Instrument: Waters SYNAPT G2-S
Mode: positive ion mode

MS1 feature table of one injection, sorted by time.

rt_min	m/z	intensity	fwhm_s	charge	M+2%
5.24	161.0963	4.4e2	48	-	-
5.24	116.9761	3.0e2	64	-	-
5.24	263.9030	3.0e2	132	-	-
5.24	218.8673	2.8e2	72	-	-
5.24	179.9369	1.5e2	24	-	-
5.30	309.9369	1.9e3	237	-	-
5.30	158.9617	1.6e3	244	-	-
5.30	117.9351	1.6e3	241	-	-
5.30	114.9713	1.3e3	249	-	-
5.30	647.6755	3.4e2	31	-	-
5.30	375.8518	3.1e2	61	-	-
5.30	280.8667	2.3e2	44	-	-
5.30	221.1152	2.0e2	35	-	-
5.30	407.8210	1.5e2	61	-	-
5.38	206.9488	3.3e2	123	-	-
5.38	213.1087	2.8e2	31	-	-
5.38	230.8917	2.7e2	28	-	-
5.38	369.8277	1.6e2	40	-	-
5.44	286.9208	1.4e3	209	-	-
5.44	223.9073	9.3e2	219	-	-
5.44	140.9912	3.7e2	48	-	-
5.44	331.8857	3.6e2	92	-	-
5.44	255.8759	2.5e2	31	-	-
5.44	329.8459	2.1e2	48	-	-
5.44	153.9176	1.6e2	56	-	-
5.51	250.9000	2.5e3	277	-	-
5.51	192.9486	2.0e3	269	-	-
5.51	193.9172	8.4e2	96	-	-
5.51	196.8863	3.8e2	44	-	-
5.51	385.8375	3.3e2	56	-	-
5.51	266.9185	3.1e2	35	-	-
5.51	402.8094	2.9e2	49	-	-
5.51	263.9065	2.8e2	28	-	-
5.51	225.9118	2.5e2	80	-	-
5.51	299.1444	1.5e2	16	-	-
5.57	170.0967	1.0e3	265	-	-
5.57	222.9596	7.9e2	59	-	-
5.57	270.9084	7.1e2	100	-	-
5.57	131.9506	7.1e2	143	-	-
5.57	248.9053	3.6e2	21	-	-
